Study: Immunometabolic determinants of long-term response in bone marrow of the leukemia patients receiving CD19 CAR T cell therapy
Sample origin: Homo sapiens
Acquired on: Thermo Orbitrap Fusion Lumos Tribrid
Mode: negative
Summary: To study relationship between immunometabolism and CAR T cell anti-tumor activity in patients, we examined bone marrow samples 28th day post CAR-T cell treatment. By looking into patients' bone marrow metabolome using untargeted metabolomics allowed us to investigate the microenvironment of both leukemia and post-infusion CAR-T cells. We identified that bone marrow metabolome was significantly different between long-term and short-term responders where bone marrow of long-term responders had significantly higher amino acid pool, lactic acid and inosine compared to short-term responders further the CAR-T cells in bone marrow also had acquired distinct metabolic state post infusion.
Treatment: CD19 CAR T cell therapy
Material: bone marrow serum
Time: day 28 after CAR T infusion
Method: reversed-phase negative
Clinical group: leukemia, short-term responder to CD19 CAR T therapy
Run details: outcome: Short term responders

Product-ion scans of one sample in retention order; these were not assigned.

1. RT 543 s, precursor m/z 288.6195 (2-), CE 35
480.2780/4, 288.6188/100, 269.0025/2, 268.9839/3, 248.9959/5, 248.9789/2, 240.9891/2, 228.9892/6, 204.9889/4, 124.0070/2, 106.9805/3, 96.9598/39, 80.9649/2, 79.9571/6

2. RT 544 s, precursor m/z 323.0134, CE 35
282.9801/30, 262.9927/18, 254.9854/16, 219.0039/52, 216.9883/88, 214.9922/21, 198.9979/77, 192.9891/20, 178.9917/100, 166.9917/26, 154.9919/25, 146.9605/16, 116.9951/59, 92.9952/49

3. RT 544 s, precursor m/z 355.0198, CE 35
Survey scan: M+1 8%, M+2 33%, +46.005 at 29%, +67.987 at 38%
294.9802/18, 266.9853/29, 251.0099/17, 231.0041/78, 228.9884/27, 210.9978/100, 204.9887/18, 190.9918/79, 178.9918/23, 154.9918/23, 132.9901/16, 116.9951/20, 108.9901/22, 92.9952/21

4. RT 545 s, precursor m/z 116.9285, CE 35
116.9279/60, 99.9252/100, 73.0291/2

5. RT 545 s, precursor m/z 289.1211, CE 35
289.1205/3, 228.9889/2, 204.9890/1, 124.0068/4, 116.9952/2, 106.9803/7, 98.9554/3, 96.9596/100, 80.9647/5, 79.9569/21

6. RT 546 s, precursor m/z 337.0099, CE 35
256.9833/68, 248.9948/56, 232.9834/68, 228.9886/100, 204.9884/69, 193.0072/77, 190.9919/42, 173.0013/63, 166.9918/96, 154.9919/38, 116.9952/87, 108.9901/38, 96.9690/91, 92.9953/49

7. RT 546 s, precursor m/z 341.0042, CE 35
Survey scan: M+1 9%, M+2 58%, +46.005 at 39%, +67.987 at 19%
280.9841/8, 257.0003/8, 252.9887/10, 236.9948/50, 216.9884/100, 204.9886/8, 186.9980/8, 166.9919/18, 128.9958/9, 116.9952/13, 112.9849/9, 102.9330/11, 92.9952/25, 68.9953/13

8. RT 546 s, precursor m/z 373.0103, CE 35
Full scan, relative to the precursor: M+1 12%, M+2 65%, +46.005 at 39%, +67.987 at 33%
269.0010/25, 266.9854/16, 264.9888/17, 248.9948/67, 228.9885/100, 216.9884/28, 206.9867/18, 178.9919/29, 170.9869/18, 154.9919/15, 128.9960/19, 112.9850/27, 92.9952/19, 68.9953/20

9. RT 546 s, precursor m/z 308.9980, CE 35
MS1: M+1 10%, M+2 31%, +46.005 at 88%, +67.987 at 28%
240.9889/11, 224.9946/20, 209.1535/9, 204.9884/90, 178.9647/9, 154.9918/15, 152.0836/10, 116.9952/11, 99.0083/13, 92.9952/10, 90.9854/100, 80.9647/45, 68.9953/7, 63.9620/8

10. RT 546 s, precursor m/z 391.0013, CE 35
286.9918/37, 266.9854/100, 244.9828/35, 216.9884/89, 214.9926/37, 178.9922/41, 174.9554/39, 170.9867/33, 146.9605/34, 128.9959/35, 116.9953/38, 112.9850/64, 92.9953/35, 68.9954/43

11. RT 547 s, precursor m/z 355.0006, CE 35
266.9852/34, 251.0103/20, 231.0041/73, 228.9885/39, 210.9978/100, 204.9883/18, 192.9885/21, 190.9918/82, 178.9919/25, 154.9920/21, 140.9952/21, 116.9951/22, 108.9901/34, 92.9953/24

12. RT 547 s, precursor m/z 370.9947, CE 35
266.9850/48, 244.9833/51, 216.9884/100, 214.9925/50, 194.9866/45, 178.9918/76, 170.9867/67, 152.9962/80, 146.9867/51, 135.0056/44, 128.9959/43, 116.9953/57, 112.9849/36, 92.9952/77

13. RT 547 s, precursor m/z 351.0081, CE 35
246.9988/51, 244.9833/26, 226.9928/73, 216.9886/42, 214.9922/27, 206.9865/74, 202.9921/26, 198.9981/29, 194.9865/23, 178.9918/100, 166.9918/26, 154.9918/24, 140.9951/41, 116.9952/43

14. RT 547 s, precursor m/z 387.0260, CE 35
306.9803/26, 286.9935/18, 278.9861/18, 263.0102/44, 243.0042/69, 240.9885/24, 238.9924/18, 222.9979/100, 216.9884/36, 202.9918/67, 136.8938/21, 112.9850/18, 92.9952/19, 68.9953/20

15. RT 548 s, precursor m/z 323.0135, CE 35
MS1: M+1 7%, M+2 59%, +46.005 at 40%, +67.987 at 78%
282.9803/32, 254.9850/23, 219.0040/50, 216.9883/84, 214.9922/23, 198.9979/81, 178.9918/100, 166.9918/27, 116.9952/34, 102.9329/20, 96.9690/32, 92.9952/63, 78.9586/66, 68.9953/21

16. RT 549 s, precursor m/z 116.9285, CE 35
116.9279/59, 99.9252/100, 73.0291/2

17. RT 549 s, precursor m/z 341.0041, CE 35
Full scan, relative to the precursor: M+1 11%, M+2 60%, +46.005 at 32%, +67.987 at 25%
254.9865/9, 252.9892/11, 236.9953/47, 216.9889/100, 214.9933/8, 204.9891/14, 170.9871/11, 166.9922/14, 116.9953/14, 112.9851/9, 102.9331/16, 92.9953/17, 87.0084/10, 68.9954/8

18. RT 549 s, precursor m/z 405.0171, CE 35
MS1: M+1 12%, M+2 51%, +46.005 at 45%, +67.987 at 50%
281.0006/32, 260.9947/58, 256.9832/20, 254.9857/19, 240.9886/100, 238.9928/16, 228.9889/16, 204.9889/18, 190.9920/18, 170.9866/20, 128.9958/22, 112.9850/28, 92.9952/27, 68.9953/29

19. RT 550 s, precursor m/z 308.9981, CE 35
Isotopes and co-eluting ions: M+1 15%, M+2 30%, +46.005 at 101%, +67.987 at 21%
308.9959/5, 268.9828/5, 248.9957/5, 240.9883/8, 224.9947/22, 204.9884/100, 180.9892/6, 154.9919/10, 152.0838/7, 128.9957/7, 116.9952/11, 92.9952/15, 90.9854/33, 80.9647/16

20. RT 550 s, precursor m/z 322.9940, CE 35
282.9792/7, 254.9850/6, 242.9870/6, 219.0041/16, 216.9884/20, 198.9980/24, 178.9918/30, 166.9919/8, 154.9919/6, 116.9952/9, 96.9690/47, 92.9952/14, 78.9586/100, 68.9953/7

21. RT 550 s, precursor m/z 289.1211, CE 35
289.1206/5, 228.9889/2, 204.9891/1, 154.9918/1, 124.0067/5, 116.9952/2, 106.9803/6, 98.9553/3, 96.9596/100, 92.9952/1, 80.9647/5, 79.9569/23

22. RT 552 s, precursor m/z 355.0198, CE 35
314.9866/18, 294.9799/21, 266.9851/38, 251.0103/20, 231.0040/66, 228.9884/40, 216.9884/19, 210.9978/100, 190.9918/68, 178.9919/22, 154.9919/24, 116.9952/17, 108.9900/18, 92.9952/20

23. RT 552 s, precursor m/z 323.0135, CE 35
282.9992/1, 282.9806/2, 254.9849/2, 219.0041/4, 216.9883/3, 198.9980/6, 192.9885/1, 178.9918/7, 166.9919/2, 146.9604/1, 116.9951/2, 96.9691/42, 92.9952/3, 78.9586/100

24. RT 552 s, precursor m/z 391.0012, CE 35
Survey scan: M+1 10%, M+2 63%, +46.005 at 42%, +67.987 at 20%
266.9852/100, 244.9833/38, 216.9884/85, 202.9926/39, 182.9866/41, 170.9868/36, 146.9868/44, 144.9909/40, 142.9918/37, 128.9960/38, 116.9952/41, 112.9849/48, 92.9952/52, 68.9953/35

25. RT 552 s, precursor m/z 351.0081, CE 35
246.9988/57, 226.9926/63, 216.9882/47, 206.9863/74, 198.9978/32, 187.0167/27, 178.9916/100, 166.9917/33, 154.9917/29, 140.9950/49, 128.9954/25, 116.9951/39, 108.9901/24, 92.9952/35

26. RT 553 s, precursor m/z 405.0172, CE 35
281.0008/44, 276.9886/17, 260.9946/58, 256.9832/20, 254.9856/18, 240.9884/100, 204.9882/18, 190.9916/16, 146.9867/17, 128.9960/19, 116.9951/16, 112.9850/22, 92.9952/21, 68.9953/19

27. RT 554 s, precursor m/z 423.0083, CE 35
342.9797/35, 298.9918/55, 278.9851/100, 276.9893/40, 228.9888/52, 206.9867/34, 196.8938/37, 154.9921/38, 128.9960/39, 116.9278/39, 112.9850/74, 108.9901/41, 92.9952/43, 68.9953/72

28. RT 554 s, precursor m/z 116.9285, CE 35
116.9279/57, 99.9252/100, 73.0290/2

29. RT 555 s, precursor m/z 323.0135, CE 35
282.9796/5, 254.9854/4, 234.9979/4, 219.0042/8, 216.9884/8, 198.9979/14, 178.9918/16, 174.9555/4, 166.9918/5, 146.9605/4, 116.9951/6, 96.9690/46, 92.9952/10, 78.9586/100

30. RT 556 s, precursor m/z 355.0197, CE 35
314.9875/14, 294.9810/22, 266.9860/33, 251.0111/22, 231.0047/66, 228.9890/32, 210.9983/100, 204.9887/18, 190.9922/63, 178.9922/18, 154.9922/16, 116.9953/19, 108.9902/14, 92.9953/20

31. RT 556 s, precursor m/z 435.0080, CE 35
306.9800/45, 290.9853/76, 288.9894/50, 268.9833/79, 266.9860/48, 240.9881/64, 238.9924/45, 192.9886/47, 170.9868/68, 152.9953/100, 112.9849/81, 94.9945/45, 92.9952/93, 68.9954/51

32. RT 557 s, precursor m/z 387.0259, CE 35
306.9797/17, 278.9853/16, 266.9868/14, 263.0101/43, 243.0039/67, 240.9883/25, 222.9977/100, 216.9883/25, 202.9916/46, 154.9917/12, 136.8939/19, 116.9951/14, 112.9849/17, 92.9952/15

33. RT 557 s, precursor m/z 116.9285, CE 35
116.9279/57, 99.9252/100, 73.0290/2

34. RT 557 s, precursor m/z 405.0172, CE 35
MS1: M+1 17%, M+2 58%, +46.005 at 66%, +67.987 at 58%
324.9896/17, 304.9838/15, 281.0007/40, 278.9850/16, 276.9883/14, 260.9946/57, 256.9833/13, 240.9885/100, 154.9918/14, 128.9960/14, 116.9952/14, 112.9849/17, 92.9952/22, 68.9953/17

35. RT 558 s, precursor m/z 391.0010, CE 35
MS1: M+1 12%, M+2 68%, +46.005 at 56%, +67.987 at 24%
302.9861/39, 266.9851/100, 264.9889/37, 244.9834/38, 216.9883/83, 178.9920/40, 174.9552/34, 170.9867/60, 154.9919/46, 146.9867/50, 116.9952/37, 112.9849/41, 108.9901/40, 92.9952/39

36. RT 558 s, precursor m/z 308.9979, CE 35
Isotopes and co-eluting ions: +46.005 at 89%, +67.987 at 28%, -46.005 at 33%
308.9965/7, 288.9902/8, 268.9828/10, 240.9885/12, 228.9886/6, 224.9946/24, 204.9884/100, 200.9955/9, 154.9921/12, 130.9919/8, 116.9952/10, 92.9954/8, 90.9855/7, 80.9648/6

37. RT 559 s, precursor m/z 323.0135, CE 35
282.9988/9, 282.9799/15, 234.9980/9, 219.0041/22, 216.9882/24, 198.9980/35, 192.9884/11, 178.9917/42, 166.9917/11, 146.9604/12, 102.9330/12, 96.9691/42, 92.9953/19, 78.9586/100

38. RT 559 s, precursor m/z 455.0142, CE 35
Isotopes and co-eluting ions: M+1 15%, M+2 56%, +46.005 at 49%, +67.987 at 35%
374.9865/30, 310.9921/46, 290.9855/100, 268.9827/38, 240.9887/52, 216.9888/35, 170.9866/42, 152.9960/38, 146.9868/34, 144.9910/37, 112.9850/77, 94.9945/35, 92.9953/38, 68.9953/51

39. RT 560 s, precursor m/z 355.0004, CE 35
314.9867/17, 294.9803/19, 274.9931/16, 266.9854/31, 251.0101/23, 231.0042/78, 228.9885/32, 210.9978/100, 204.9885/28, 190.9918/68, 154.9918/16, 116.9951/15, 92.9952/19, 68.9953/15

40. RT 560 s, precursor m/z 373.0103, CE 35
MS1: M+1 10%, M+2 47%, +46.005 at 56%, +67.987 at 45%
312.9911/11, 292.9847/12, 269.0016/24, 266.9859/41, 264.9893/17, 248.9953/65, 228.9890/100, 216.9890/23, 178.9922/20, 140.9953/9, 116.9953/11, 112.9851/10, 108.9902/12, 68.9953/11

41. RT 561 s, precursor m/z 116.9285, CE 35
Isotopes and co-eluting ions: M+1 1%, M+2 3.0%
116.9279/56, 99.9252/100, 73.0290/2

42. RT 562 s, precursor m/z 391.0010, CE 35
330.9801/27, 302.9857/26, 290.9866/28, 286.9911/26, 266.9851/100, 264.9885/28, 244.9835/26, 216.9883/64, 170.9866/27, 154.9919/33, 128.9959/25, 116.9951/36, 112.9849/24, 92.9952/38

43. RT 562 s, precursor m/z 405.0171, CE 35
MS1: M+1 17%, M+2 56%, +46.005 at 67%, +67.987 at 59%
304.9836/15, 281.0006/45, 278.9850/22, 276.9885/16, 266.9856/13, 260.9943/62, 256.9834/16, 254.9855/15, 240.9884/100, 228.9886/15, 204.9886/16, 116.9952/18, 108.9900/16, 68.9953/14

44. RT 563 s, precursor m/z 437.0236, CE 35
391.2839/100, 293.0009/28, 290.9855/30, 288.9890/15, 272.9944/51, 252.9884/44, 240.9888/17, 216.9883/18, 170.9866/14, 152.9955/20, 112.9850/20, 108.9901/15, 94.9943/13, 92.9952/15

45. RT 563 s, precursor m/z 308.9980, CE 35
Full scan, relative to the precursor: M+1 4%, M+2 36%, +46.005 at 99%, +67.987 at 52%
308.9968/6, 288.9894/9, 268.9822/12, 240.9882/11, 224.9948/23, 204.9884/100, 154.9917/10, 152.9956/10, 116.9951/13, 108.9901/11, 96.9597/11, 92.9953/14, 90.9855/6, 68.9952/6

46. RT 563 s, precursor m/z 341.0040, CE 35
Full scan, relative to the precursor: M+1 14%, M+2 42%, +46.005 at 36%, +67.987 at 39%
280.9826/8, 257.0009/10, 254.9855/15, 252.9885/13, 236.9946/48, 216.9883/100, 204.9884/14, 166.9918/11, 146.9227/8, 116.9952/8, 102.9329/27, 92.9952/20, 87.0084/8, 68.9953/7

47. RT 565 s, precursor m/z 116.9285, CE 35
116.9278/59, 99.9251/100, 73.0290/2

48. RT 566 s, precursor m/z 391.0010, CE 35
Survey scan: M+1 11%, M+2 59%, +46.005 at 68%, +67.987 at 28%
330.9805/27, 302.9854/23, 286.9916/28, 266.9852/100, 264.9888/29, 216.9884/83, 174.9554/28, 146.9867/22, 146.9605/25, 128.9962/21, 116.9952/22, 112.9851/21, 108.9900/27, 92.9953/36

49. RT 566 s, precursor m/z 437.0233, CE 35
391.2838/46, 293.0009/43, 290.9850/59, 288.9890/30, 272.9945/100, 266.9852/25, 252.9884/72, 240.9882/33, 216.9886/31, 170.9864/28, 152.9956/37, 112.9850/33, 108.9900/28, 68.9952/24

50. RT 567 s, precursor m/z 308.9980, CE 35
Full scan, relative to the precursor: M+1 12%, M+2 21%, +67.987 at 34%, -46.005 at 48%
308.9954/5, 288.9885/6, 269.0008/5, 268.9838/7, 248.9963/5, 242.9855/8, 240.9890/8, 228.9882/5, 224.9946/23, 204.9884/100, 154.9917/12, 152.9953/5, 116.9952/5, 92.9956/6

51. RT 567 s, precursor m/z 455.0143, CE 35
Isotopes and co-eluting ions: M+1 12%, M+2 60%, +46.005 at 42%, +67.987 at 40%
354.9798/37, 328.9819/34, 310.9920/68, 290.9854/100, 268.9830/38, 240.9884/41, 206.9869/45, 190.9922/33, 170.9868/34, 146.9868/45, 116.9279/38, 112.9850/78, 108.9900/40, 68.9953/47

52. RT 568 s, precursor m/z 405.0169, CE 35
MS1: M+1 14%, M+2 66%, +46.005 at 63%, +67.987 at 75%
344.9962/11, 324.9892/14, 304.9832/12, 301.0070/13, 281.0006/47, 278.9849/28, 260.9945/73, 240.9885/100, 228.9884/13, 204.9885/11, 116.9951/11, 112.9849/13, 92.9952/12, 68.9953/13

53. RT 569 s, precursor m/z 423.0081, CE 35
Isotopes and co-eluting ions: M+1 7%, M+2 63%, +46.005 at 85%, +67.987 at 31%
342.9793/27, 314.9850/34, 298.9915/51, 278.9851/100, 274.9928/28, 266.9855/38, 256.9832/25, 248.9945/25, 228.9885/24, 216.9885/24, 178.9923/26, 146.9868/26, 112.9850/36, 68.9953/25

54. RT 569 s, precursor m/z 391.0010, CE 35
347.2950/20, 345.2792/100, 343.2640/21, 327.2690/31, 302.9865/34, 286.9922/34, 266.9855/99, 264.9892/21, 216.9886/73, 178.9922/20, 174.9554/23, 108.9903/20, 92.9952/26, 69.0341/22

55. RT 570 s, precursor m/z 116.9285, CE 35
116.9279/59, 99.9252/100, 73.0291/2

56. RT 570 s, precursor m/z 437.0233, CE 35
391.2836/35, 356.9766/20, 313.0074/24, 293.0010/50, 290.9853/53, 272.9946/100, 266.9858/27, 252.9886/76, 240.9888/25, 216.9886/29, 152.9953/28, 146.9868/24, 112.9850/36, 68.9953/19

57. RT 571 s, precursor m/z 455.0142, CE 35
354.9803/33, 328.9828/29, 310.9922/40, 290.9855/100, 286.9934/25, 268.9833/29, 266.9864/30, 240.9884/45, 170.9865/27, 144.9909/24, 116.9279/30, 112.9850/39, 92.9952/40, 68.9953/33

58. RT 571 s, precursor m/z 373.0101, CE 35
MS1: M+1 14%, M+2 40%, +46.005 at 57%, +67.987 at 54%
312.9910/10, 292.9842/11, 269.0015/24, 266.9859/20, 264.9892/12, 248.9953/65, 228.9890/100, 216.9890/12, 204.9893/8, 198.9988/8, 178.9923/14, 112.9853/9, 108.9902/8, 83.9305/11

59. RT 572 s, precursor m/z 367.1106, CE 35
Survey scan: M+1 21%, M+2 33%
367.1096/5, 323.1197/13, 240.9886/2, 222.9981/2, 202.9919/1, 198.9980/1, 178.9919/2, 166.9919/2, 157.0650/2, 131.0497/8, 131.0451/2, 130.0417/100, 96.9596/4, 92.9952/1

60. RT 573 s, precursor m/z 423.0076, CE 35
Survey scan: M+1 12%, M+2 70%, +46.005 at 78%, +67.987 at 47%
342.9800/20, 314.9849/36, 298.9918/48, 278.9849/100, 266.9854/34, 256.9831/23, 248.9948/23, 204.9888/26, 174.8630/22, 146.9869/22, 112.9849/25, 108.9901/24, 92.9952/25, 68.9953/23

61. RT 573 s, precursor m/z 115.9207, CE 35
115.9201/47, 99.9252/100, 83.9303/4, 74.0244/2, 41.9981/3

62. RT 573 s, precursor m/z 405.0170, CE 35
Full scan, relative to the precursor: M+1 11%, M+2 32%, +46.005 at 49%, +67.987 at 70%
324.9894/15, 301.0071/12, 281.0006/49, 278.9852/24, 276.9886/14, 260.9944/76, 240.9884/100, 231.0043/10, 228.9886/12, 216.9890/9, 204.9885/14, 108.9901/10, 92.9952/13, 68.9954/9

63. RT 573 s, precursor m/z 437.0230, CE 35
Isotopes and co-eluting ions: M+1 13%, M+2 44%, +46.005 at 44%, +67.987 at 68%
336.9901/23, 313.0072/24, 293.0012/64, 290.9856/52, 288.9890/22, 272.9945/100, 252.9884/93, 222.9979/23, 216.9884/27, 204.9884/23, 170.9868/21, 152.9955/22, 112.9849/21, 92.9952/24

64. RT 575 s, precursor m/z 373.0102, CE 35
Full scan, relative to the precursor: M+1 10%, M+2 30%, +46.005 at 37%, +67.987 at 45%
292.9843/7, 269.0016/24, 266.9858/12, 264.9891/11, 248.9951/59, 228.9889/100, 216.9889/8, 198.9987/7, 178.9922/13, 108.9902/8, 98.9555/12, 96.9597/8, 87.0083/6, 83.9305/13

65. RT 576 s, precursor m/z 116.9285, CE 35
116.9279/59, 99.9252/100, 73.0291/2

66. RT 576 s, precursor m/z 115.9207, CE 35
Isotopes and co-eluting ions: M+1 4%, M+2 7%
115.9200/51, 99.9252/100, 92.8993/1, 91.0956/1, 83.9303/3, 57.0800/1, 44.0137/1, 41.9981/4

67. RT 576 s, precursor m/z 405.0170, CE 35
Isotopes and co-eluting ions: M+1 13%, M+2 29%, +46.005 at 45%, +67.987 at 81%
324.9904/14, 304.9839/7, 301.0085/10, 296.9957/8, 281.0015/34, 278.9858/13, 276.9892/9, 260.9953/59, 240.9891/100, 231.0041/7, 204.9887/8, 116.9953/8, 92.9954/7, 68.9954/10

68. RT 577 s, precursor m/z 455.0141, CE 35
354.9798/29, 328.9821/27, 326.9851/40, 310.9919/63, 290.9851/100, 278.9853/34, 268.9833/27, 266.9858/35, 240.9890/31, 216.9884/29, 170.9868/31, 116.9279/55, 112.9849/44, 92.9952/30

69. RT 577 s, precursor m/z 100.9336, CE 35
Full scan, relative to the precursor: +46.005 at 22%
100.9330/100, 83.9304/59, 57.0342/7, 41.0029/3, 40.9235/2

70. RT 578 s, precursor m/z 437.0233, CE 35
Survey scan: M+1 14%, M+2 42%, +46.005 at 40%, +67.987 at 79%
336.9900/21, 328.9825/17, 313.0074/27, 293.0012/63, 290.9855/38, 272.9945/100, 266.9853/27, 252.9884/80, 216.9888/21, 152.9956/25, 146.9868/19, 112.9850/23, 92.9952/19, 68.9953/21

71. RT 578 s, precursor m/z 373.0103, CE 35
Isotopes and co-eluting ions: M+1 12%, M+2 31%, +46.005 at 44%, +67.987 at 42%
312.9908/7, 292.9841/6, 269.0016/22, 266.9859/12, 264.9891/8, 248.9953/61, 228.9890/100, 216.9888/10, 198.9987/7, 178.9921/16, 96.9596/6, 92.9954/6, 83.9305/15, 68.9954/6

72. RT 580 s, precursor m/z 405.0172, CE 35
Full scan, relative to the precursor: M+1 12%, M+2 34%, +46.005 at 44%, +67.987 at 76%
324.9896/10, 304.9838/8, 301.0078/11, 296.9956/8, 281.0006/42, 278.9850/12, 276.9889/8, 260.9946/71, 240.9885/100, 204.9893/8, 188.9959/8, 146.9868/8, 128.9962/8, 116.9954/8

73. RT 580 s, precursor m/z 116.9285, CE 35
116.9279/59, 100.9253/1, 99.9252/100, 73.0290/2

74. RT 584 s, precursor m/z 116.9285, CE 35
116.9279/62, 100.9254/1, 99.9252/100, 73.0290/2

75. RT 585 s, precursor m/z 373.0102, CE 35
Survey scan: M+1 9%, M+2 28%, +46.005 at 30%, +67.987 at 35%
332.9969/5, 269.0016/19, 266.9858/8, 264.9891/8, 248.9953/67, 228.9889/100, 216.9888/9, 178.9924/10, 112.9851/5, 92.9955/7, 87.0085/6, 84.9307/5, 83.9305/15, 68.9954/6

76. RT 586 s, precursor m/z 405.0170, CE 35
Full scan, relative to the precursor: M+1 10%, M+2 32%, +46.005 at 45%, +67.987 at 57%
324.9902/10, 301.0079/10, 281.0015/42, 278.9854/7, 276.9883/7, 260.9952/67, 254.9862/9, 240.9890/100, 238.9942/7, 204.9891/8, 154.9923/7, 116.9955/6, 92.9953/8, 68.9955/6

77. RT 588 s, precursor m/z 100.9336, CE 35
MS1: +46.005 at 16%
100.9331/100, 83.9304/62, 80.0314/2, 57.0342/7, 43.9822/2, 41.0028/2

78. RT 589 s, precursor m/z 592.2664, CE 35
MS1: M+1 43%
524.2780/68, 327.2321/100, 320.9947/22, 307.2636/38, 283.2415/54, 256.9466/20, 214.0485/21, 198.9801/20, 196.0373/76, 152.9953/24, 140.0114/27, 116.9282/19, 112.9851/20, 78.9587/29

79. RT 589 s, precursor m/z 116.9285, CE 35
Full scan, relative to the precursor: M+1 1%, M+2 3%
116.9279/59, 100.9253/1, 99.9252/100, 73.0290/2

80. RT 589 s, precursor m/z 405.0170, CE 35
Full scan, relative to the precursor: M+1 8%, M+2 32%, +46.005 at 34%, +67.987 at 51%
324.9903/8, 301.0083/9, 281.0012/42, 278.9862/8, 276.9895/6, 260.9950/64, 240.9889/100, 231.0045/7, 216.9890/6, 210.9990/6, 204.9885/10, 116.9954/7, 112.9852/6, 92.9954/6

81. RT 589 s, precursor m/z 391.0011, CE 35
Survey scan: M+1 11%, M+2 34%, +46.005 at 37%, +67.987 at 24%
330.9803/12, 304.9817/10, 302.9854/10, 286.9913/36, 266.9851/100, 264.9887/14, 255.8378/15, 255.2325/10, 228.8610/20, 216.9884/48, 178.9921/10, 116.9953/14, 112.9852/10, 92.9952/13

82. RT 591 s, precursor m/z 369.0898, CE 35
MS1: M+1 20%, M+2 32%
369.0890/10, 325.0995/21, 297.1046/100, 244.9835/9, 219.0574/23, 216.9887/8, 178.9919/9, 169.0653/10, 165.0471/17, 159.0809/16, 157.0653/16, 135.0446/12, 130.0419/9, 121.0290/10

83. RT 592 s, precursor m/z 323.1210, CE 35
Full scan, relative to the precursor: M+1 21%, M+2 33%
323.1204/12, 178.9920/1, 131.0497/8, 131.0453/1, 130.0418/100

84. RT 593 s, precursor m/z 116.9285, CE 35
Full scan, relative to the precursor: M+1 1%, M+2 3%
116.9279/57, 100.9254/1, 99.9252/100, 73.0290/2

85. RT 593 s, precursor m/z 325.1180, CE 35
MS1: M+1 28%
325.1168/12, 197.0270/4, 184.0192/2, 183.0113/5, 178.9924/2, 170.9872/2, 142.9920/2, 131.0497/7, 131.0451/5, 130.0417/100, 128.9961/4, 111.0058/2, 92.9952/3, 68.9954/2

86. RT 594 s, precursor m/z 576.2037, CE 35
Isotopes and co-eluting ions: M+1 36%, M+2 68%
576.2028/19, 279.2316/46, 236.9250/9, 205.9311/11, 196.8939/25, 181.9070/12, 164.9043/35, 163.8965/25, 152.9951/100, 141.9595/30, 112.9850/9, 100.9331/18, 99.9256/10, 78.9586/77

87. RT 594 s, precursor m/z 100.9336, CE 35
100.9331/100, 83.9303/72, 57.0341/7, 46.9672/2, 41.0029/4

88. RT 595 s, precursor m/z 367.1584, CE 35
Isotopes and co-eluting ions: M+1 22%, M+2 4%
367.1574/13, 96.9595/100

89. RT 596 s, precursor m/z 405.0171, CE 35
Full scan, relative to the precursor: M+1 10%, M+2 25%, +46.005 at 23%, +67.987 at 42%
301.0077/13, 281.0012/41, 278.9860/6, 276.9898/6, 260.9952/79, 254.9867/8, 240.9888/100, 231.0047/9, 204.9887/7, 190.9923/8, 116.9281/7, 112.9851/7, 92.9952/10, 68.9955/7

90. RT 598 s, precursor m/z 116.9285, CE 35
116.9279/57, 100.9253/1, 99.9252/100, 73.0290/2

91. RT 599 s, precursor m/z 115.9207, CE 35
115.9201/54, 99.9252/100, 83.9304/4, 82.9513/1, 41.9982/2, 40.9059/1
